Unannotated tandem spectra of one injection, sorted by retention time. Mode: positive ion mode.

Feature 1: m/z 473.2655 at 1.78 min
m/e|Abund
458.1557|9
456.2350|14
455.1820|24
431.3055|35
429.9629|9
427.3671|8
419.0388|3
417.2213|21
414.9590|100
413.1233|31
412.2606|10
403.1043|17
401.3150|20
397.2141|2
391.0205|77
388.1512|11
383.1306|13
375.1944|16
357.2362|17
342.2719|6
323.1969|5
309.2584|9
307.1410|5
302.7254|27
210.1736|8
195.1700|4
161.0294|12

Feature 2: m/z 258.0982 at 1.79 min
m/e|Abund
258.0968|100
228.9330|2
227.8907|2
97.8908|2

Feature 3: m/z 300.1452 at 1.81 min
m/e|Abund
283.2048|100
268.3189|27
264.8850|16
258.2563|18
242.1853|11
241.0048|33
237.2729|18
235.2604|11
216.1953|3
212.2229|18
99.1196|36
81.1093|4

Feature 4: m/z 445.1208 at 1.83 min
m/e|Abund
429.0018|100
427.4886|3
426.2204|4
401.3277|2
386.3120|2
385.0457|1
382.3276|1
377.3632|1
362.9568|14
361.0580|3
341.1162|10
333.2947|1
325.3390|2
323.0275|1
320.9852|3
303.1584|1
139.0975|1
122.9468|1

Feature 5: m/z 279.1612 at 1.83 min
m/e|Abund
275.0438|30
220.9708|100
196.9265|37
155.1062|29
119.0736|28

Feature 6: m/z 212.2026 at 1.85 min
m/e|Abund
195.0126|49
194.2007|27
180.1910|79
178.0882|13
155.1910|24
152.1078|51
136.1660|100

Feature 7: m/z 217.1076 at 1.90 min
m/e|Abund
200.0534|8
199.1459|45
176.0959|4
173.1905|92
158.1913|18
155.0795|100
130.1281|4
129.1687|14
97.0296|6

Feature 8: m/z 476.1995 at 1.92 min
m/e|Abund
459.2997|100
458.2048|10
456.6999|1
443.1823|8
423.4774|1
418.1124|1
417.2310|2
416.2610|4
415.3027|2
414.0934|2
394.8422|2
391.2046|5
380.1921|2
369.1953|47
367.1030|2
353.3622|3
338.3360|5
309.2574|2
295.1732|11
287.1849|1
238.8372|4
221.1254|16

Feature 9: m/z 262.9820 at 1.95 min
m/e|Abund
245.2928|92
227.2666|28
219.1076|20
214.2712|32
203.0891|38
181.1842|21
165.1653|23
121.0823|14
105.0602|100

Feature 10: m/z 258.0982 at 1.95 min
m/e|Abund
258.0966|100
225.0207|1
139.9226|1
101.8580|1

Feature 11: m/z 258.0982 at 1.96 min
m/e|Abund
241.2840|66
240.0616|100
186.0013|7
172.0029|22
157.9495|27
104.0659|84

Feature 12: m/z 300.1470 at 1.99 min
m/e|Abund
283.2837|75
282.2547|100
281.2460|2
270.2388|13
268.3012|14
247.1426|17
241.2413|9
240.1412|10
215.0929|9
199.1578|1
179.2330|7
124.1417|2
111.1077|14
108.0816|15

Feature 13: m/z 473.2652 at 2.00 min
m/e|Abund
456.4751|33
455.3419|14
441.3379|26
428.9610|20
427.3979|17
417.3402|43
415.9367|6
415.0700|83
413.0439|30
405.0492|21
401.0869|2
391.1070|100
389.2102|5
388.0459|20
385.4348|20
369.4075|18
367.7570|9
357.2603|30
319.3083|14
309.3283|8
283.1067|19

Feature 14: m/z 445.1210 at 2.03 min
m/e|Abund
436.8945|8
430.0825|1
429.1791|100
428.2225|23
427.2567|2
426.3729|4
392.3948|2
386.9752|2
384.9890|2
363.0872|21
361.9797|3
359.0581|2
353.3917|1
341.1294|14
333.3906|2
299.7000|3
295.2916|1
271.2835|2
269.1747|1
239.1511|3
229.7365|2
197.2163|1
178.1703|1
161.1492|1
137.1221|1
131.0540|1

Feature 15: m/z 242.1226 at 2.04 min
m/e|Abund
225.2098|100
182.0913|3
180.1988|4
156.1902|4
142.1773|6

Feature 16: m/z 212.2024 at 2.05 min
m/e|Abund
194.1364|43
180.1472|7
171.0479|5
155.1485|81
140.1491|100
136.1342|36
128.1258|13
121.0954|16

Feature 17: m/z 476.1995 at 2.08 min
m/e|Abund
459.8394|3
459.2350|100
457.5458|6
448.3808|3
443.1974|8
432.4332|2
416.1794|2
414.3885|1
393.7928|1
390.8432|1
386.4348|1
379.6936|2
369.0794|23
353.3390|1
342.1617|1
295.1088|6
249.0040|1
237.0883|2
221.1472|11
182.0772|1
163.1061|1

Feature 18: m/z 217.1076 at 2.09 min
m/e|Abund
199.1505|100
194.0107|10
176.0037|2
173.1891|91
158.1418|5
155.1499|68
147.1255|4
137.1580|10
130.0790|8
129.0107|3
125.1099|4
111.0158|4
95.0592|3

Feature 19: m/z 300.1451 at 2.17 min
m/e|Abund
283.3205|100
282.3249|33
281.2146|10
273.3038|15
265.2540|19
264.2650|9
263.0307|2
259.3221|7
242.2228|6
240.2779|6
215.2163|2
167.1595|12
133.0844|5
123.1621|4
95.1034|3
85.1210|6

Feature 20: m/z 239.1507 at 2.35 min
m/e|Abund
221.1946|10
203.1444|2
195.1546|10
193.1296|2
179.1654|1
177.0824|30
151.0304|11
133.0430|100
89.0556|36

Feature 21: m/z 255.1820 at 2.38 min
m/e|Abund
238.2267|4
237.2434|100
219.2419|21
213.0913|17
209.1942|4
207.1972|1
205.1286|1
199.2435|5
197.1840|7
193.0181|2
181.0120|1
167.1014|3
163.2016|6
155.0883|34
153.0810|3
137.0269|3
122.0985|1
109.0234|2
71.0100|5

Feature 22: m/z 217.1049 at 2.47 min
m/e|Abund
199.1350|100
185.2403|2
179.0895|2
173.1190|72
170.1512|3
167.0774|3
157.9171|4
156.0976|7
154.9891|53
133.1145|11
129.1246|11

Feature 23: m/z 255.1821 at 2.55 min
m/e|Abund
237.1130|56
197.2362|8
196.2411|29
187.0590|100
180.1330|12
172.9716|71
167.2087|4
162.1056|11
128.9000|1
105.0894|6
88.0983|2

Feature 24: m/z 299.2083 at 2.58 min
m/e|Abund
282.1647|8
281.1357|17
271.0654|3
267.2751|11
264.2216|1
263.1754|2
257.1916|3
254.9744|3
253.2353|9
243.0980|3
230.1736|1
226.2344|2
221.2457|1
217.1284|3
199.1286|7
198.1523|100
192.8499|6
189.1096|3
184.2199|3
169.0629|3
155.1350|21
137.1073|3
123.1118|4
113.0631|4
103.0819|1

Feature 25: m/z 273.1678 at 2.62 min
m/e|Abund
255.2318|100
241.1990|37
237.2673|13
231.1876|11
228.1549|3
227.1355|35
217.9739|10
217.2441|15
215.2129|16
213.1313|7
212.1349|86
201.0437|9
198.1601|9
189.0667|15
185.2059|21
184.0058|10
177.1864|19
171.1681|27
155.1720|11
149.0850|12
135.9718|22

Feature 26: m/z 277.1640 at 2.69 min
m/e|Abund
259.1439|47
245.0808|25
235.1826|9
231.2039|42
221.1450|11
219.1630|9
215.1142|29
204.0885|9
203.0457|100
196.9736|6
195.2425|31
188.2066|16
163.1540|8
156.1041|4
143.0695|2
121.1383|10

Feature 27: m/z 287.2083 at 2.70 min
m/e|Abund
270.3124|6
269.2238|22
268.0832|4
255.3148|100
254.1764|6
252.1015|2
250.9192|3
243.2838|7
241.2135|3
239.2481|2
229.2496|6
227.2184|2
226.2315|5
225.0858|4
213.2478|3
205.1023|10
200.1736|2
187.0566|6
177.1322|6
172.1806|9
170.1355|1
159.1241|3
158.0807|3
155.1330|14
139.0653|3
116.1251|3

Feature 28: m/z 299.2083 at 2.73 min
m/e|Abund
282.2177|2
281.3258|13
271.3031|2
268.1985|4
267.1347|29
263.2881|6
256.1482|15
255.0518|8
241.0740|2
240.2742|2
233.9219|1
233.0627|1
229.1206|2
228.0624|3
224.1788|3
217.1440|3
215.0704|1
212.2574|2
211.2309|1
210.1631|5
209.0392|1
199.1622|4
198.2049|100
184.1032|4
155.1881|16
137.1250|1
111.1065|1
57.0684|2

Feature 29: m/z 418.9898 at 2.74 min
m/e|Abund
300.3100|2
292.7863|2
268.9985|10
254.9838|8
231.9833|2
226.9471|2
186.9957|100
181.8370|2
172.9801|21
133.8652|2
117.0303|2
115.0550|2
110.0014|2
104.9924|63
98.9703|1
90.9767|5

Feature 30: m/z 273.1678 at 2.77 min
m/e|Abund
255.2638|92
240.9543|100
237.1723|7
231.0905|1
229.1490|41
227.2750|16
217.0879|49
215.2707|45
203.2005|11
195.1368|9
185.1616|73
168.0066|15
145.1841|15
81.0655|3

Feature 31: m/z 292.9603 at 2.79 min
m/e|Abund
275.1375|21
257.2295|3
251.1513|2
247.1869|3
243.2457|3
237.0748|12
233.2117|2
230.2502|2
210.1810|2
190.2170|1
189.0263|3
173.1821|2
159.1733|1
151.0065|2
148.9830|1
143.0829|3
140.1334|3
131.0862|3
128.8455|100
125.1136|2
101.1160|7

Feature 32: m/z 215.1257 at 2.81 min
m/e|Abund
197.2109|100
169.2023|30
159.0731|16
156.0800|8
133.0654|24
129.0566|3
117.0004|13

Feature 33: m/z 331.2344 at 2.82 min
m/e|Abund
313.2184|2
299.1623|4
271.0988|1
270.1757|2
256.1604|9
252.9810|4
201.2467|1
199.0864|21
187.1104|11
185.8415|2
185.1005|100

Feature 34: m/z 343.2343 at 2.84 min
m/e|Abund
326.4047|2
325.3338|4
311.2803|4
307.3420|2
300.2979|1
283.2253|1
282.2688|21
261.2539|2
243.0603|3
201.1803|100
199.1253|15
116.1447|5

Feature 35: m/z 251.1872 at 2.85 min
m/e|Abund
238.0692|2
232.0926|2
193.1433|2
137.8326|2
128.9536|100
121.9193|2
117.0907|11
112.1399|2
102.9808|2
92.8872|2

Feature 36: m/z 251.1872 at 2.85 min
m/e|Abund
233.2094|42
223.0628|9
215.2469|11
209.2002|3
207.1361|9
193.1490|25
191.2295|7
178.1971|1
175.1324|94
137.0658|5
135.0685|7
128.9382|60
121.1418|5
120.0881|3
117.1097|100
109.1147|2
59.0550|41

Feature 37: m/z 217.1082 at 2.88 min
m/e|Abund
199.2116|81
182.2347|3
175.9012|7
173.8981|5
173.0891|100
158.0294|25
155.0765|68
142.9936|4
128.1563|7
91.0078|2
89.1190|12

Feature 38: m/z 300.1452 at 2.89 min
m/e|Abund
300.1451|100
288.7418|1
269.0488|1
199.1648|1
198.1604|3
155.1186|2

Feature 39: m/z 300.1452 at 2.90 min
m/e|Abund
283.2375|73
282.2812|32
281.2310|11
280.1964|1
267.0547|4
265.2963|3
264.1312|6
257.2180|1
256.3205|6
254.1067|6
245.1647|2
243.2895|4
241.1876|4
230.0482|1
229.1424|9
228.2527|1
223.1895|2
202.2517|6
199.2138|10
198.2205|100
189.1427|2
186.1853|1
184.0208|1
127.1632|3
101.1048|6
100.0879|6
95.0269|4

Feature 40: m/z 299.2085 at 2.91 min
m/e|Abund
282.2218|32
281.2368|100
279.0933|13
271.3176|18
266.8780|12
263.2833|34
256.2705|13
253.2768|22
240.2876|25
239.2054|13
235.2593|17
229.1609|11
228.1911|22
226.1380|16
217.0988|8
199.1671|34
198.1398|96
197.2396|18
169.1917|22
155.1724|16
149.0953|27
138.8913|13
135.1001|17
113.1478|14
109.1343|11
101.1382|14
85.9629|12
83.0385|8

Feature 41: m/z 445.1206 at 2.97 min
m/e|Abund
436.8796|1
429.7602|4
429.1395|100
428.5021|10
426.4831|7
421.8971|1
413.1711|4
409.6951|2
391.3912|4
387.0988|4
385.0822|3
381.4174|1
380.3921|1
375.2715|1
371.3225|1
366.2840|2
363.9106|2
363.0223|16
361.0860|1
341.1472|14
338.3274|1
305.1228|1
285.3450|1
254.1618|1

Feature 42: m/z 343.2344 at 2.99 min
m/e|Abund
282.2359|19
268.2768|2
201.1284|100
199.1247|14
197.1688|1
159.0576|2
116.0404|3

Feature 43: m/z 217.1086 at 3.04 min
m/e|Abund
199.1397|100
176.0153|4
173.1242|56
163.1402|12
157.9597|23
156.8475|2
154.9723|86
142.1671|2
135.0071|4
131.0732|3
129.1479|7
128.0768|7
116.9542|2
110.9971|7
99.0421|5

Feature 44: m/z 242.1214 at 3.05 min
m/e|Abund
225.2723|100
209.1529|10
207.1293|29
199.9884|25
196.1839|34
185.1889|31
183.0756|21
181.1718|64
174.0872|11
127.0531|7
123.0242|28
112.0379|40
81.0921|9

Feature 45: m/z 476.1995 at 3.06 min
m/e|Abund
459.2030|100
457.9176|21
452.3526|6
444.4333|1
443.0721|4
440.1465|3
439.3555|3
434.5165|2
418.9295|1
418.3071|1
417.2799|3
414.0881|2
405.1326|1
393.9329|1
391.0263|5
381.2407|1
371.3637|2
369.1700|33
367.9998|3
367.3277|1
357.3569|1
353.2029|3
339.9911|2
295.3605|12
294.0348|2
221.0049|6

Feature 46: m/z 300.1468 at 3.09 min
m/e|Abund
283.2650|100
277.1269|2
268.1674|3
258.1230|4
257.1372|11
243.1769|2
241.0570|3
240.0255|1
239.1402|3
225.2220|9
208.2049|7
200.1413|13
198.1754|29
197.1586|3
166.0444|4
161.0966|2
133.0358|3
131.1561|1
103.1113|2
98.9704|1

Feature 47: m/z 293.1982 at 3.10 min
m/e|Abund
276.0569|2
275.2281|30
265.2255|4
262.9063|1
257.1950|4
252.1621|1
251.2386|3
247.1619|4
237.1740|5
233.2188|4
232.2059|2
221.1436|2
217.1260|11
189.0711|1
179.1813|2
159.1694|4
149.0346|2
133.0761|1
129.0536|1
123.1281|1
117.1583|2
101.0583|100

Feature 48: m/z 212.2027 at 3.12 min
m/e|Abund
195.0044|45
194.0920|35
184.0986|23
178.1919|27
140.1672|47
136.1150|100
135.1477|3
125.1646|12
122.0700|14
107.0304|5
100.0912|7
71.0970|3

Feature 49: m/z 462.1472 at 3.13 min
m/e|Abund
452.8612|3
445.8491|11
445.1872|100
444.5019|30
443.3715|5
430.2583|3
429.2251|3
426.1469|2
419.3751|2
417.9291|2
400.3298|1
399.1095|2
395.2347|4
391.2328|1
378.9749|2
376.9151|1
364.4235|4
351.0932|1
335.1620|1
319.2641|2
304.2101|2
295.2800|3
291.1771|1
261.1185|2
229.9309|1

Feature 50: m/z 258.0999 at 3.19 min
m/e|Abund
240.2313|17
231.0889|11
230.0759|6
226.1258|11
223.0717|3
212.2603|7
202.2085|3
176.2207|2
156.1903|100

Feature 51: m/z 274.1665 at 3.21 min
m/e|Abund
257.2459|15
211.2649|18
191.1257|8
186.1110|40
172.1443|100
164.1830|17
142.0318|4
116.1219|53
57.0651|20

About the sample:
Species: Homo sapiens
MS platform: LTQ Orbitrap Velos
Study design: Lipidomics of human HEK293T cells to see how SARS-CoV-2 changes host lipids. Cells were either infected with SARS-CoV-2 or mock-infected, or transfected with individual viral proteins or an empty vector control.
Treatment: viral protein NSP1 plasmid
Material: cells
Strain: HEK293T
Time: 48 h
Data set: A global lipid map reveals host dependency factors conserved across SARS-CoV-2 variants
